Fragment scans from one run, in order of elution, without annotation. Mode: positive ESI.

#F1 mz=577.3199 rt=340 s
[123.042, 99 / 137.057, 98 / 139.073, 115 / 140.081, 75 / 179.104, 79 / 181.083, 268 / 183.062, 68 / 195.099, 328 / 197.078, 61 / 197.115, 186 / 237.146, 78 / 239.125, 224 / 253.141, 481 / 255.120, 376 / 255.157, 150 / 297.167, 194 / 309.203, 70 / 311.182, 454 / 313.162, 311 / 325.198, 129 / 355.209, 84 / 369.224, 190 / 371.205, 338 / 385.221, 186 / 429.247, 143 / 445.240, 204 / 503.281, 231 / 577.313, 1000]

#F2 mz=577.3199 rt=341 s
[181.202, 127 / 195.240, 154 / 197.216, 102 / 239.300, 116 / 253.294, 375 / 255.273, 360 / 295.362, 81 / 297.334, 128 / 313.348, 368 / 325.387, 221 / 329.365, 79 / 369.422, 279 / 370.356, 71 / 371.409, 480 / 385.444, 459 / 427.459, 83 / 429.451, 303 / 443.460, 168 / 445.441, 422 / 461.471, 85 / 485.515, 128 / 488.568, 93 / 502.558, 109 / 503.522, 1000 / 517.509, 157 / 519.576, 76 / 545.539, 166 / 559.617, 194]

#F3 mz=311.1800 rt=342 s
[123.104, 100 / 140.137, 45 / 141.131, 44 / 149.112, 52 / 153.028, 94 / 165.182, 56 / 179.199, 39 / 181.233, 46 / 183.198, 38 / 185.189, 119 / 210.236, 100 / 223.207, 77 / 233.263, 39 / 235.275, 27 / 237.192, 110 / 239.202, 43 / 249.275, 24 / 253.248, 207 / 255.221, 83 / 267.243, 50 / 275.335, 170 / 279.185, 103 / 292.274, 88 / 293.313, 1000 / 294.326, 75]

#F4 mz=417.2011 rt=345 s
[113.021, 108 / 122.991, 128 / 165.214, 69 / 181.231, 82 / 227.289, 89 / 237.034, 86 / 255.302, 129 / 269.291, 80 / 277.330, 79 / 281.264, 106 / 285.354, 81 / 326.406, 68 / 329.398, 177 / 343.404, 111 / 353.306, 390 / 354.395, 199 / 356.392, 109 / 359.385, 151 / 360.865, 78 / 371.362, 460 / 372.301, 469 / 381.458, 212 / 382.400, 230 / 385.361, 254 / 387.439, 90 / 398.443, 484 / 399.401, 1000 / 400.321, 177]

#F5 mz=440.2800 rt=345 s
[97.134, 58 / 123.136, 149 / 139.151, 50 / 140.156, 66 / 141.180, 76 / 165.130, 64 / 182.119, 51 / 193.116, 54 / 194.226, 51 / 238.206, 53 / 292.235, 55 / 308.376, 69 / 310.370, 133 / 326.406, 65 / 341.346, 80 / 350.348, 60 / 352.435, 78 / 356.692, 51 / 366.408, 75 / 368.427, 51 / 377.465, 92 / 382.451, 193 / 395.368, 129 / 396.409, 58 / 405.448, 107 / 408.426, 201 / 422.414, 1000 / 423.368, 260]

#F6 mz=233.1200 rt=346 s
[95.049, 37 / 111.044, 253 / 123.080, 52 / 135.080, 65 / 137.096, 36 / 147.080, 21 / 149.059, 212 / 159.080, 39 / 159.116, 18 / 161.096, 22 / 163.075, 16 / 173.096, 28 / 173.132, 31 / 175.075, 31 / 175.111, 35 / 177.091, 37 / 187.072, 19 / 187.111, 751 / 187.150, 22 / 189.127, 25 / 191.106, 77 / 191.143, 38 / 205.086, 26 / 205.122, 257 / 215.106, 412 / 215.143, 42 / 219.065, 18 / 233.117, 1000]

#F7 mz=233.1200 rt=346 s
[111.152, 100 / 113.103, 18 / 123.130, 76 / 137.089, 47 / 144.961, 10 / 149.164, 36 / 151.110, 16 / 161.210, 17 / 173.182, 59 / 187.150, 1000 / 187.808, 134 / 189.238, 97 / 205.188, 248 / 206.097, 15 / 215.213, 560 / 216.021, 121]

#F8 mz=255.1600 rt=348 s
[123.136, 176 / 137.169, 201 / 138.181, 169 / 138.989, 65 / 141.140, 17 / 142.978, 84 / 149.177, 20 / 154.179, 34 / 155.191, 72 / 156.199, 24 / 157.161, 22 / 163.198, 21 / 177.187, 46 / 178.090, 14 / 179.205, 96 / 180.067, 24 / 183.191, 36 / 184.046, 17 / 196.186, 42 / 211.245, 15 / 222.247, 16 / 223.241, 63 / 236.184, 143 / 237.291, 1000 / 238.005, 112]

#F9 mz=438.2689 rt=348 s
[97.131, 77 / 101.139, 42 / 111.075, 61 / 113.132, 76 / 123.099, 167 / 125.098, 51 / 251.299, 42 / 252.306, 46 / 336.350, 70 / 345.327, 51 / 350.351, 58 / 351.382, 48 / 353.424, 45 / 357.387, 50 / 374.373, 47 / 375.292, 78 / 378.393, 138 / 380.386, 83 / 385.450, 47 / 387.385, 123 / 392.381, 57 / 393.360, 159 / 402.330, 59 / 403.345, 258 / 406.345, 156 / 420.419, 1000 / 421.342, 281 / 423.507, 92]

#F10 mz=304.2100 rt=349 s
[97.125, 78 / 139.040, 46 / 140.122, 53 / 157.150, 39 / 169.161, 187 / 171.137, 48 / 182.147, 53 / 222.884, 39 / 233.264, 49 / 241.259, 127 / 247.226, 52 / 248.284, 43 / 259.294, 136 / 260.268, 40 / 262.264, 106 / 270.281, 64 / 272.325, 62 / 274.316, 69 / 286.324, 1000 / 287.320, 753]

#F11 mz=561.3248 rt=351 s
[181.198, 79 / 195.197, 218 / 239.261, 123 / 253.235, 449 / 255.289, 173 / 293.350, 63 / 295.288, 60 / 297.289, 148 / 311.341, 644 / 313.303, 128 / 353.354, 76 / 355.409, 130 / 369.357, 828 / 371.374, 180 / 383.385, 129 / 413.396, 75 / 427.436, 331 / 429.429, 565 / 441.462, 242 / 443.490, 56 / 445.406, 86 / 469.454, 53 / 486.475, 51 / 487.452, 1000 / 501.513, 599 / 503.574, 62 / 529.518, 117 / 543.572, 170]

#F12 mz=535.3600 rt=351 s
[181.219, 234 / 197.150, 139 / 211.231, 451 / 213.220, 217 / 215.234, 374 / 229.281, 347 / 251.207, 394 / 255.214, 221 / 269.251, 246 / 271.321, 183 / 309.342, 259 / 313.351, 122 / 327.316, 230 / 329.372, 308 / 343.352, 152 / 387.385, 198 / 389.395, 167 / 403.342, 195 / 423.303, 349 / 425.478, 190 / 441.394, 425 / 443.449, 158 / 459.351, 1000 / 461.466, 373 / 475.495, 126 / 477.573, 449 / 503.446, 660 / 517.570, 591]

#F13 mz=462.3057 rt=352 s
[136.996, 102 / 157.015, 165 / 171.151, 429 / 215.249, 151 / 255.244, 150 / 292.308, 137 / 293.269, 79 / 331.320, 105 / 343.343, 79 / 351.417, 163 / 369.221, 317 / 376.443, 188 / 382.377, 184 / 387.438, 241 / 388.369, 85 / 389.481, 136 / 399.374, 201 / 400.487, 312 / 403.395, 140 / 404.403, 87 / 405.358, 736 / 418.500, 209 / 428.377, 80 / 430.504, 98 / 431.497, 269 / 444.518, 201 / 445.458, 1000 / 446.422, 554]

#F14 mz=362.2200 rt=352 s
[97.079, 140 / 99.110, 160 / 101.077, 69 / 113.139, 211 / 127.138, 98 / 157.027, 98 / 191.205, 56 / 227.117, 75 / 252.278, 86 / 253.207, 64 / 254.260, 104 / 257.282, 59 / 269.279, 85 / 283.315, 51 / 298.354, 57 / 302.340, 120 / 304.373, 168 / 316.351, 104 / 317.391, 330 / 330.393, 101 / 333.292, 51 / 344.415, 1000 / 345.368, 755]

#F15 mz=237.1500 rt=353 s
[111.114, 16 / 113.099, 45 / 121.137, 73 / 123.113, 88 / 125.067, 41 / 129.142, 18 / 137.084, 68 / 139.140, 40 / 141.143, 25 / 151.198, 17 / 159.190, 31 / 163.135, 64 / 167.147, 34 / 177.165, 179 / 178.221, 22 / 179.191, 490 / 180.211, 36 / 181.147, 72 / 190.237, 18 / 191.214, 136 / 195.145, 303 / 195.954, 22 / 201.201, 87 / 205.210, 20 / 209.177, 111 / 218.259, 76 / 219.196, 1000 / 219.833, 164]

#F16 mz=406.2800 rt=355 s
[101.119, 31 / 109.120, 62 / 121.141, 40 / 125.140, 34 / 139.130, 37 / 151.084, 35 / 157.155, 97 / 285.291, 33 / 286.290, 35 / 292.362, 45 / 304.278, 1000 / 305.187, 61 / 322.391, 33 / 325.341, 49 / 327.316, 41 / 330.365, 83 / 332.388, 149 / 343.388, 268 / 348.361, 93 / 359.208, 44 / 360.279, 225 / 361.379, 605 / 362.367, 41 / 371.312, 95 / 374.257, 65 / 387.453, 91 / 388.388, 715 / 389.394, 271]

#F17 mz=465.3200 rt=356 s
[92.932, 12 / 97.065, 37 / 98.096, 55 / 111.081, 21 / 113.060, 35 / 121.043, 15 / 123.080, 32 / 123.118, 18 / 128.107, 40 / 137.097, 18 / 140.143, 40 / 146.117, 45 / 156.138, 967 / 174.148, 1000 / 203.151, 13 / 239.053, 14 / 239.255, 13 / 246.150, 16 / 292.201, 88 / 402.238, 63]

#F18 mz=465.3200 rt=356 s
[123.074, 25 / 139.133, 15 / 156.161, 190 / 157.178, 19 / 174.190, 473 / 215.197, 14 / 259.294, 14 / 279.296, 18 / 292.284, 344 / 337.378, 31 / 353.418, 22 / 363.409, 13 / 371.305, 42 / 377.300, 25 / 378.428, 29 / 389.362, 34 / 391.483, 21 / 402.359, 67 / 405.438, 52 / 407.317, 109 / 409.219, 15 / 419.514, 32 / 420.403, 85 / 429.485, 25 / 430.392, 45 / 433.482, 50 / 447.470, 1000 / 448.388, 75]

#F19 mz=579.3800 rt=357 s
[123.124, 321 / 137.133, 204 / 181.212, 226 / 215.148, 249 / 253.284, 326 / 255.280, 547 / 273.226, 283 / 288.293, 208 / 309.381, 256 / 313.314, 317 / 329.309, 178 / 371.349, 246 / 372.406, 326 / 373.337, 170 / 445.423, 210 / 446.445, 362 / 485.358, 640 / 503.389, 1000 / 504.502, 396 / 505.471, 246 / 519.524, 228 / 521.485, 583 / 544.657, 173 / 546.625, 190 / 547.539, 692 / 560.632, 228 / 561.575, 875 / 562.571, 166]

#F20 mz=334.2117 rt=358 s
[101.117, 25 / 109.125, 20 / 113.122, 46 / 123.143, 19 / 131.110, 19 / 133.132, 23 / 139.123, 14 / 171.217, 67 / 183.236, 23 / 187.232, 65 / 215.272, 26 / 216.203, 17 / 219.273, 21 / 234.281, 21 / 245.161, 13 / 251.224, 277 / 252.015, 13 / 253.213, 20 / 261.281, 14 / 264.238, 17 / 288.303, 18 / 289.328, 70 / 290.355, 17 / 302.347, 25 / 316.354, 1000 / 317.369, 133]

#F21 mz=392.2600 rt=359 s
[99.109, 125 / 109.112, 62 / 113.079, 108 / 123.046, 112 / 127.102, 36 / 140.142, 27 / 149.193, 51 / 151.176, 35 / 153.099, 63 / 157.060, 120 / 177.004, 26 / 181.222, 54 / 185.190, 52 / 211.097, 47 / 287.228, 33 / 289.336, 174 / 293.366, 249 / 307.309, 66 / 313.388, 55 / 318.388, 46 / 328.131, 60 / 329.345, 1000 / 360.384, 80 / 374.446, 744 / 375.398, 300]

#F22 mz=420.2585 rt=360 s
[111.145, 51 / 113.078, 36 / 123.132, 75 / 139.149, 32 / 155.176, 32 / 157.188, 60 / 171.105, 43 / 235.071, 40 / 270.180, 32 / 318.370, 37 / 327.135, 49 / 336.360, 34 / 341.312, 106 / 342.296, 36 / 343.326, 26 / 346.377, 39 / 357.294, 175 / 359.761, 31 / 361.431, 30 / 363.722, 31 / 374.430, 337 / 375.379, 1000 / 376.280, 49 / 385.402, 124 / 388.468, 45 / 401.454, 126 / 402.436, 540 / 403.344, 253]

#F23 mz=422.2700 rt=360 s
[99.049, 16 / 111.098, 23 / 113.114, 16 / 123.091, 19 / 125.153, 13 / 157.104, 26 / 292.295, 58 / 320.303, 14 / 321.258, 13 / 322.367, 21 / 329.381, 13 / 334.354, 36 / 335.375, 25 / 341.383, 12 / 343.301, 40 / 348.290, 22 / 359.289, 28 / 361.362, 22 / 362.310, 46 / 364.439, 87 / 375.453, 15 / 376.373, 338 / 377.388, 1000 / 387.364, 44 / 390.435, 32 / 403.712, 33 / 404.408, 215 / 405.404, 44]

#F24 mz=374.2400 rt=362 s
[97.110, 69 / 111.116, 85 / 113.136, 77 / 121.123, 71 / 123.143, 189 / 153.137, 84 / 155.188, 43 / 169.216, 87 / 183.227, 98 / 199.144, 54 / 255.151, 98 / 256.146, 39 / 269.309, 124 / 273.039, 112 / 289.361, 98 / 291.349, 701 / 292.320, 133 / 295.366, 58 / 300.376, 187 / 311.311, 1000 / 314.387, 94 / 316.372, 62 / 318.363, 135 / 323.262, 78 / 339.402, 259 / 346.393, 51 / 357.377, 880]

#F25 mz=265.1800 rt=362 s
[109.120, 33 / 111.134, 23 / 119.138, 33 / 123.103, 61 / 127.131, 42 / 135.096, 31 / 137.144, 67 / 149.121, 92 / 151.166, 25 / 153.146, 63 / 161.208, 23 / 165.188, 22 / 167.211, 35 / 189.240, 61 / 191.187, 54 / 193.229, 30 / 195.144, 114 / 205.190, 100 / 207.166, 110 / 209.253, 37 / 219.222, 129 / 221.213, 41 / 223.229, 66 / 232.222, 122 / 233.212, 328 / 234.171, 52 / 237.243, 95 / 247.269, 1000]

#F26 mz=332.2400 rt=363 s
[99.132, 37 / 111.055, 25 / 113.048, 348 / 123.158, 108 / 125.156, 43 / 127.140, 36 / 143.173, 30 / 169.131, 1000 / 169.878, 36 / 171.173, 45 / 183.157, 34 / 209.182, 52 / 211.195, 48 / 215.210, 53 / 237.239, 26 / 251.305, 36 / 258.238, 327 / 269.285, 272 / 272.176, 87 / 273.337, 26 / 276.240, 45 / 279.309, 26 / 287.296, 231 / 297.305, 110 / 300.302, 24 / 304.329, 27 / 314.304, 526 / 315.268, 287]

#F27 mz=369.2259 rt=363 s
[123.035, 159 / 137.079, 106 / 153.174, 62 / 169.149, 107 / 177.167, 69 / 181.139, 82 / 197.227, 124 / 215.171, 99 / 235.256, 135 / 237.187, 349 / 238.243, 67 / 251.228, 105 / 253.233, 211 / 255.291, 91 / 269.287, 65 / 281.347, 92 / 295.324, 270 / 296.348, 63 / 309.299, 427 / 311.296, 298 / 323.302, 71 / 324.310, 77 / 333.330, 137 / 337.303, 458 / 341.406, 91 / 350.395, 134 / 351.367, 1000 / 352.285, 186]

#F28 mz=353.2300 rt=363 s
[121.154, 57 / 123.110, 150 / 125.145, 34 / 135.106, 35 / 137.182, 121 / 165.165, 43 / 177.178, 51 / 179.190, 112 / 195.181, 168 / 209.171, 34 / 235.292, 110 / 237.250, 74 / 241.261, 387 / 251.217, 37 / 252.288, 44 / 253.314, 44 / 277.313, 48 / 279.342, 125 / 283.302, 54 / 293.246, 169 / 294.188, 56 / 295.284, 251 / 308.291, 47 / 317.377, 159 / 321.354, 215 / 325.292, 39 / 335.344, 1000 / 336.356, 314]

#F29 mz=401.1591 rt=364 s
[119.123, 60 / 129.077, 20 / 137.129, 16 / 211.208, 11 / 229.029, 11 / 247.258, 15 / 265.268, 1000 / 266.047, 77 / 313.319, 17 / 337.291, 23 / 338.320, 12 / 341.357, 18 / 355.268, 57 / 356.350, 133 / 369.377, 26 / 382.447, 48 / 383.357, 920 / 384.359, 64]

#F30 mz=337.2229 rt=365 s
[137.138, 14 / 179.225, 22 / 223.260, 13 / 253.264, 75 / 274.109, 13 / 279.252, 25 / 291.331, 17 / 292.333, 714 / 293.154, 38 / 295.224, 13 / 301.309, 15 / 305.366, 20 / 319.339, 312 / 320.347, 1000 / 321.213, 39]

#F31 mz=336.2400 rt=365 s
[123.080, 11 / 131.070, 19 / 136.053, 19 / 151.049, 35 / 164.106, 23 / 207.113, 26 / 224.138, 19 / 252.134, 1000 / 300.199, 14 / 308.197, 61 / 317.203, 17 / 318.181, 161]

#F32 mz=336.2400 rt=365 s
[101.134, 10 / 123.155, 15 / 234.254, 16 / 238.229, 11 / 252.216, 513 / 253.188, 28 / 272.721, 10 / 273.329, 58 / 308.310, 176 / 318.291, 1000 / 319.198, 25]

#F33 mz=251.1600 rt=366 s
[113.108, 53 / 123.152, 376 / 133.085, 26 / 137.154, 23 / 140.151, 59 / 149.126, 106 / 154.110, 22 / 155.187, 21 / 159.049, 14 / 161.202, 16 / 183.235, 11 / 191.164, 187 / 191.914, 14 / 193.145, 118 / 194.074, 33 / 195.124, 52 / 197.218, 13 / 205.263, 124 / 207.266, 16 / 209.218, 119 / 215.225, 170 / 215.867, 28 / 221.270, 22 / 223.257, 72 / 233.234, 1000 / 234.234, 44]

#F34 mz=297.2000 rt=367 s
[102.125, 83 / 136.080, 18 / 137.161, 22 / 164.143, 31 / 165.174, 37 / 169.129, 57 / 181.208, 33 / 184.234, 26 / 193.186, 32 / 195.221, 104 / 196.163, 547 / 197.077, 57 / 219.218, 201 / 221.280, 36 / 223.231, 131 / 227.234, 48 / 237.211, 190 / 238.110, 49 / 241.166, 39 / 253.287, 161 / 255.314, 30 / 261.293, 160 / 265.223, 570 / 265.925, 52 / 269.313, 34 / 278.327, 58 / 279.269, 1000 / 280.190, 90]

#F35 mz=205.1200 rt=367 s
[85.077, 13 / 95.116, 11 / 109.139, 66 / 121.141, 40 / 145.163, 46 / 148.166, 12 / 149.129, 185 / 159.166, 102 / 163.177, 313 / 163.974, 11 / 174.975, 12 / 177.166, 338 / 187.188, 1000]

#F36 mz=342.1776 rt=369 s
[97.082, 22 / 123.030, 19 / 139.166, 15 / 153.086, 13 / 154.120, 19 / 155.147, 20 / 169.137, 14 / 178.958, 25 / 183.221, 27 / 213.104, 129 / 214.156, 21 / 220.263, 18 / 221.183, 15 / 244.296, 29 / 265.278, 46 / 267.208, 19 / 284.341, 28 / 295.748, 15 / 297.254, 226 / 298.285, 34 / 307.331, 69 / 323.716, 45 / 325.268, 1000 / 325.919, 86 / 326.692, 15]

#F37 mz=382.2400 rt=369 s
[99.135, 66 / 123.094, 25 / 149.132, 19 / 155.177, 143 / 179.153, 20 / 222.161, 40 / 228.270, 48 / 265.230, 19 / 267.317, 34 / 281.299, 58 / 282.260, 28 / 311.346, 29 / 312.338, 18 / 313.280, 39 / 319.307, 65 / 322.353, 36 / 323.296, 31 / 324.377, 54 / 335.383, 27 / 336.367, 176 / 337.306, 1000 / 338.333, 51 / 346.358, 50 / 347.356, 50 / 363.441, 49 / 364.371, 586 / 365.349, 96 / 367.424, 53]

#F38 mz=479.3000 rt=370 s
[141.148, 113 / 142.143, 190 / 160.187, 331 / 320.379, 119 / 328.886, 88 / 339.397, 176 / 350.760, 134 / 365.398, 330 / 366.422, 870 / 367.373, 180 / 385.362, 165 / 391.432, 401 / 392.425, 450 / 394.820, 137 / 403.406, 354 / 415.375, 243 / 416.480, 143 / 419.436, 166 / 420.391, 103 / 421.394, 297 / 433.386, 88 / 438.910, 392 / 446.532, 81 / 447.452, 481 / 460.434, 232 / 461.488, 1000 / 462.379, 113 / 463.389, 122]

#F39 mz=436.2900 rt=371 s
[99.033, 46 / 113.141, 27 / 116.144, 44 / 123.109, 68 / 169.003, 32 / 281.881, 24 / 292.362, 208 / 324.392, 42 / 334.373, 26 / 335.400, 65 / 337.391, 65 / 372.438, 41 / 373.346, 344 / 376.451, 82 / 377.405, 49 / 378.380, 171 / 385.406, 31 / 390.396, 48 / 391.392, 1000 / 392.448, 54 / 395.238, 37 / 395.995, 39 / 400.326, 76 / 401.351, 112 / 404.388, 91 / 418.455, 854 / 419.462, 195 / 420.355, 35]

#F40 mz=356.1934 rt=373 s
[138.048, 195 / 139.128, 60 / 156.173, 90 / 171.204, 85 / 181.209, 47 / 255.275, 69 / 258.302, 237 / 282.302, 66 / 292.729, 54 / 293.355, 192 / 296.335, 158 / 297.349, 120 / 320.385, 46 / 322.319, 51 / 324.388, 189 / 326.663, 47 / 337.419, 301 / 339.403, 1000]

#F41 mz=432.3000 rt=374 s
[97.117, 62 / 111.110, 81 / 123.089, 126 / 138.929, 63 / 165.148, 64 / 169.168, 85 / 211.217, 65 / 256.279, 70 / 279.306, 55 / 292.356, 98 / 321.027, 82 / 341.369, 110 / 344.417, 125 / 348.359, 68 / 351.420, 137 / 355.306, 67 / 358.389, 70 / 359.331, 104 / 368.690, 93 / 369.362, 529 / 372.453, 121 / 374.412, 68 / 387.414, 342 / 396.486, 166 / 397.387, 311 / 413.504, 60 / 414.397, 891 / 415.422, 1000]

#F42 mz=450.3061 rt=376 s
[99.041, 62 / 113.133, 47 / 121.142, 32 / 123.061, 130 / 125.159, 53 / 137.153, 34 / 157.196, 55 / 169.148, 30 / 171.215, 55 / 181.134, 74 / 311.373, 71 / 359.325, 39 / 369.383, 97 / 371.394, 61 / 372.400, 29 / 386.401, 110 / 387.417, 355 / 391.468, 382 / 392.458, 1000 / 399.410, 89 / 404.256, 80 / 405.427, 282 / 414.406, 50 / 415.361, 78 / 418.493, 80 / 431.727, 106 / 432.485, 522 / 433.452, 156]

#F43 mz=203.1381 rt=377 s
[74.086, 1000 / 112.119, 188 / 113.148, 135 / 140.183, 158 / 145.006, 79 / 157.158, 26 / 157.937, 14 / 159.892, 10 / 161.204, 76 / 162.039, 10 / 175.200, 133 / 185.065, 220 / 185.936, 58]

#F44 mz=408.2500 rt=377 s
[123.117, 15 / 140.143, 25 / 143.118, 232 / 144.121, 44 / 155.117, 19 / 159.067, 57 / 195.100, 13 / 203.138, 19 / 221.150, 16 / 233.150, 59 / 234.153, 12 / 245.128, 39 / 260.151, 1000 / 265.177, 26 / 277.176, 54 / 286.154, 20 / 288.170, 36 / 291.194, 383 / 292.201, 539 / 306.180, 17 / 318.181, 37 / 332.233, 220 / 336.191, 32 / 360.227, 91 / 361.235, 797 / 362.240, 15 / 372.227, 52 / 408.248, 473]

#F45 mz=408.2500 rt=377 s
[143.175, 44 / 292.323, 1000 / 293.079, 129 / 305.323, 18 / 306.315, 20 / 332.395, 271 / 333.089, 20 / 334.312, 15 / 345.404, 32 / 360.395, 137 / 361.397, 72 / 362.410, 31 / 374.454, 14 / 375.382, 13 / 390.434, 88 / 391.351, 36]

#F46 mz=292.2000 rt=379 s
[135.094, 30 / 138.084, 63 / 147.814, 26 / 149.117, 45 / 150.018, 24 / 156.197, 27 / 163.180, 85 / 164.184, 59 / 176.923, 76 / 180.149, 32 / 191.087, 31 / 204.192, 59 / 209.252, 469 / 221.228, 39 / 222.109, 57 / 233.268, 90 / 249.233, 34 / 257.286, 42 / 261.139, 49 / 262.147, 41 / 274.325, 1000 / 275.258, 231 / 276.110, 31]

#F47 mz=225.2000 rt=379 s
[99.072, 28 / 119.096, 11 / 121.150, 21 / 123.124, 31 / 124.105, 12 / 127.158, 10 / 137.095, 41 / 138.156, 59 / 139.167, 35 / 147.112, 28 / 149.167, 138 / 155.204, 1000 / 156.082, 18 / 165.036, 48 / 165.973, 10 / 167.217, 82 / 168.215, 16 / 169.213, 36 / 190.001, 15 / 197.245, 36 / 207.245, 874 / 208.252, 479 / 209.122, 39]

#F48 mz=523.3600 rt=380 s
[123.065, 213 / 157.003, 137 / 181.215, 111 / 215.176, 105 / 306.886, 136 / 328.840, 134 / 350.703, 88 / 364.432, 138 / 377.425, 84 / 393.435, 116 / 395.448, 349 / 408.448, 217 / 410.665, 112 / 411.431, 616 / 429.311, 419 / 436.534, 171 / 447.399, 877 / 449.520, 76 / 460.432, 140 / 463.396, 214 / 465.335, 719 / 478.571, 113 / 482.890, 681 / 487.351, 86 / 491.464, 260 / 505.419, 1000 / 506.446, 128 / 507.563, 74]

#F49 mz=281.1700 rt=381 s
[123.113, 46 / 125.081, 14 / 139.136, 16 / 153.166, 23 / 155.137, 22 / 165.198, 17 / 169.106, 23 / 171.102, 14 / 179.137, 24 / 193.154, 15 / 195.243, 19 / 203.174, 15 / 205.134, 31 / 207.183, 18 / 209.126, 23 / 211.143, 28 / 221.209, 42 / 222.182, 18 / 223.193, 126 / 224.099, 14 / 225.251, 14 / 235.249, 188 / 239.217, 44 / 245.235, 90 / 249.190, 35 / 253.215, 17 / 263.264, 1000 / 264.283, 18]

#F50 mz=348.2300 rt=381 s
[99.112, 43 / 109.128, 27 / 113.148, 30 / 125.147, 30 / 139.178, 32 / 157.159, 34 / 169.144, 64 / 187.091, 95 / 211.238, 37 / 255.236, 24 / 258.290, 25 / 264.262, 88 / 265.234, 141 / 271.282, 27 / 274.310, 104 / 277.272, 94 / 278.306, 67 / 285.286, 128 / 289.336, 24 / 290.299, 44 / 291.333, 39 / 292.312, 173 / 303.253, 98 / 313.376, 85 / 316.385, 48 / 329.360, 45 / 330.344, 1000 / 331.248, 271]

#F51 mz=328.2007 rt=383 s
[123.152, 48 / 201.046, 64 / 213.271, 72 / 239.283, 66 / 241.271, 43 / 251.229, 44 / 252.304, 38 / 255.244, 163 / 256.264, 108 / 266.256, 39 / 267.331, 71 / 269.298, 185 / 272.284, 44 / 273.237, 101 / 281.214, 45 / 283.299, 250 / 284.327, 250 / 285.232, 50 / 293.340, 71 / 295.276, 45 / 297.265, 252 / 299.362, 33 / 300.345, 27 / 301.312, 28 / 311.298, 1000 / 312.364, 130 / 313.284, 29 / 314.159, 26]

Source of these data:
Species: Homo sapiens
MS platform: LTQ Orbitrap Velos
Study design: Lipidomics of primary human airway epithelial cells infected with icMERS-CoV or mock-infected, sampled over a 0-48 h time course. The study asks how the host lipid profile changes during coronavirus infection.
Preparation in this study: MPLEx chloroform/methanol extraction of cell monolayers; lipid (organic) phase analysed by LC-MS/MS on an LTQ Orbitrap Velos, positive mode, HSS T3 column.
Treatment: mock infection
Material: primary human airway epithelial cells
Method: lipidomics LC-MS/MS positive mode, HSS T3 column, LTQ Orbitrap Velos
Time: 12 h
Dataset: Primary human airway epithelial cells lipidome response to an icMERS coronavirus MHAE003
